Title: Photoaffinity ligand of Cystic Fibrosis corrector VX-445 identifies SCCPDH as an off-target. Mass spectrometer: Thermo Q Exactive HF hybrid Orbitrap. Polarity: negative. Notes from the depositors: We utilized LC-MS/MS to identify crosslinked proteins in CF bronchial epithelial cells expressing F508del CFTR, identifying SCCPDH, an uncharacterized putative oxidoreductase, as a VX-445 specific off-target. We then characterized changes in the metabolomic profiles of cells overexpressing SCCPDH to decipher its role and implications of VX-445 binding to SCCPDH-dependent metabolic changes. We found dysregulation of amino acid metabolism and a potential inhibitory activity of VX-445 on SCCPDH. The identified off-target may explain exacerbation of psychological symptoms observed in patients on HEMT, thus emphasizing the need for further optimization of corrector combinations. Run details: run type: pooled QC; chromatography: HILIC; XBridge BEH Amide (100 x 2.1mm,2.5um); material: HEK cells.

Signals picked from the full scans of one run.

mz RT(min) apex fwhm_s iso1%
146.965 20.17 8.2e4 3 -
90.010 20.19 6.0e4 32 -
78.959 20.20 7.2e4 4 -
132.867 20.21 9.4e4 2 -
107.025 20.21 5.7e4 29 -
112.985 20.21 2.7e5 6 -
121.040 20.22 3.7e4 299 -
112.985 20.24 2.6e5 4 -
132.867 20.28 9.6e4 6 -
146.965 20.29 8.8e4 2 -
112.985 20.31 2.6e5 4 -
89.025 20.31 1.7e5 3 -
146.965 20.31 8.3e4 3 -
106.041 20.33 6.2e4 13 -
116.928 20.33 9.6e4 6 -
109.040 20.33 4.3e4 335 -
96.970 20.35 2.0e5 11 -
112.985 20.36 2.6e5 11 -
89.024 20.36 1.8e5 4 -
174.956 20.37 1.5e5 38 -
146.965 20.38 8.4e4 2 -
78.959 20.38 8.0e4 9 -
132.867 20.38 9.1e4 12 -
91.030 20.46 3.6e4 354 -
116.928 20.46 1.1e5 6 -
146.965 20.48 8.7e4 6 -
190.928 20.50 5.3e4 15 -
116.928 20.52 1.0e5 4 -
146.965 20.52 8.7e4 3 -
146.965 20.56 8.5e4 2 -
96.970 20.57 1.9e5 4 -
89.024 20.57 1.7e5 2 -
146.965 20.58 8.7e4 3 -
78.959 20.58 6.8e4 2 -
132.867 20.60 8.5e4 4 -
112.985 20.61 2.7e5 4 -
96.970 20.61 1.9e5 3 -
116.928 20.63 1.0e5 15 -
78.959 20.63 7.5e4 5 -
190.928 20.68 5.4e4 138 -
112.985 20.69 2.7e5 5 -
96.970 20.69 1.9e5 11 -
89.025 20.69 1.7e5 8 -
89.024 20.73 1.7e5 7 -
146.965 20.74 9.1e4 12 -
95.025 20.74 3.8e4 255 -
107.025 20.79 5.5e4 10 -
112.985 20.80 2.6e5 4 -
174.956 20.80 1.4e5 18 -
89.024 20.82 1.8e5 9 -
116.928 20.83 9.9e4 7 -
112.985 20.85 2.6e5 3 -
78.959 20.87 7.3e4 7 -
132.867 20.88 9.4e4 16 -
132.867 20.94 9.7e4 5 -
107.025 20.94 5.7e4 10 -
89.024 20.95 1.7e5 7 -
146.965 20.96 8.9e4 9 -
116.928 20.98 9.8e4 8 -
132.867 20.99 9.8e4 2 -
146.965 21.01 8.6e4 3 -
112.985 21.03 2.7e5 7 -
78.959 21.03 6.9e4 27 -
132.867 21.04 9.3e4 2 -
107.025 21.06 6.0e4 83 -
89.024 21.06 1.7e5 3 -
174.956 21.08 1.4e5 7 -
132.867 21.08 9.8e4 2 -
112.985 21.12 2.7e5 12 -
116.928 21.13 9.4e4 5 -
146.965 21.14 8.5e4 4 -
146.965 21.20 8.9e4 3 -
96.970 21.21 1.9e5 13 -
174.956 21.22 1.3e5 88 -
132.867 21.23 1.0e5 3 -
89.024 21.24 1.7e5 9 -
146.965 21.26 8.5e4 2 -
116.928 21.28 1.0e5 11 -
112.985 21.30 2.7e5 2 -
96.970 21.33 1.8e5 18 -
112.985 21.33 2.7e5 2 -
132.867 21.34 8.9e4 5 -
146.965 21.34 9.1e4 7 -
132.867 21.40 9.1e4 7 -
89.024 21.41 1.7e5 4 -
116.928 21.41 9.3e4 7 -
89.025 21.45 1.7e5 4 -
146.965 21.46 9.2e4 10 -
112.985 21.50 2.8e5 11 -
132.867 21.54 9.7e4 5 -
90.010 21.54 5.7e4 243 -
78.959 21.57 6.8e4 49 -
89.024 21.58 1.7e5 7 -
106.041 21.58 8.5e4 2 -
116.928 21.60 1.0e5 7 -
146.965 21.61 8.7e4 6 -
132.867 21.63 9.6e4 11 -
96.970 21.64 1.8e5 75 -
112.985 21.66 2.7e5 5 -
89.024 21.67 1.7e5 8 -
146.965 21.68 8.8e4 7 -
116.928 21.75 1.0e5 32 -
164.957 21.77 4.0e4 577 -
146.965 21.78 9.0e4 21 -
132.867 21.81 9.4e4 10 -
89.024 21.84 1.7e5 6 -
89.024 21.89 1.6e5 3 -
89.024 21.93 1.6e5 5 -
89.024 22.04 1.7e5 8 -
132.867 22.11 9.6e4 15 -
112.985 22.13 2.7e5 3 -
89.024 22.13 1.7e5 6 -
146.965 22.13 8.7e4 5 -
106.041 22.13 6.9e4 8 -
146.965 22.26 8.5e4 3 -
132.867 22.27 9.9e4 36 -
112.985 22.32 2.8e5 10 -
107.025 22.44 5.1e4 201 -
78.959 22.47 6.2e4 57 -
89.024 22.58 1.7e5 29 -
174.956 22.66 9.4e4 128 -
106.041 22.74 9.1e4 2 -
116.928 22.74 9.8e4 96 -
112.985 22.76 2.8e5 13 -
89.024 22.77 1.7e5 13 -
89.024 22.94 1.8e5 6 -
96.970 22.95 1.5e5 18 -
96.970 23.12 1.5e5 4 -
106.041 23.15 1.1e5 1 -
96.970 23.19 1.5e5 34 -
132.867 23.25 9.7e4 23 -
89.024 23.26 1.6e5 22 -
78.959 23.30 5.5e4 176 -
89.024 23.51 1.6e5 5 -
132.867 23.62 9.2e4 241 -
96.970 23.90 1.4e5 167 -
89.024 23.91 1.6e5 40 -
106.041 23.91 1.1e5 1 -
106.041 24.05 1.4e5 2 -
106.041 24.25 1.6e5 1 -
89.024 24.25 1.6e5 4 -
106.041 24.67 8.5e4 4 -
106.041 24.80 1.0e5 2 -
89.024 24.80 1.6e5 32 -
89.024 25.01 1.5e5 32 -
106.041 25.01 1.4e5 1 -
106.041 25.19 1.5e5 1 -
106.041 25.35 1.7e5 2 4
106.041 25.60 1.9e5 2 5
106.041 25.78 1.0e5 3 -
106.041 26.16 1.1e5 2 6
106.041 26.30 2.1e5 1 -
106.041 26.41 1.3e5 2 -
106.041 26.48 1.6e5 1 -
106.041 26.52 1.3e5 2 -
106.041 26.63 1.5e5 4 5
106.041 26.80 1.9e5 4 5
106.041 26.90 1.9e5 1 -
106.040 26.94 2.1e5 1 -
106.041 27.11 1.6e5 3 6
106.041 27.27 2.2e5 1 5
106.041 27.41 2.5e5 2 5
83.025 27.41 3.3e4 3 -
106.041 27.49 2.1e5 2 -
106.041 27.81 1.9e5 2 5
106.041 27.89 2.2e5 4 6
106.041 27.97 2.1e5 1 -
106.041 28.02 1.4e5 2 -
106.041 28.08 2.1e5 2 -
118.918 28.15 3.1e4 158 -
106.041 28.23 2.1e5 1 5
106.041 28.27 1.9e5 1 -
106.041 28.38 1.8e5 3 -
106.041 28.53 2.6e5 1 -
134.894 28.62 6.0e4 77 -
116.928 28.65 1.9e5 137 -
106.041 28.66 1.8e5 2 4
106.041 28.75 1.8e5 2 -
116.928 28.78 1.8e5 6 -
106.041 28.84 1.6e5 2 7
106.041 28.86 2.0e5 1 -
106.041 28.95 1.4e5 2 -
106.041 29.02 1.6e5 4 -
83.025 29.06 2.8e4 3 -
106.041 29.14 1.8e5 1 -
106.041 29.23 1.4e5 1 -
106.041 29.33 1.7e5 2 -
106.041 29.38 1.4e5 2 -
106.041 29.54 1.9e5 1 -
106.041 29.65 2.5e5 1 -
106.041 29.72 1.9e5 1 -
106.041 29.77 2.1e5 2 -
106.041 29.82 1.8e5 2 -
106.041 29.95 2.1e5 1 -
106.041 29.97 2.0e5 1 -
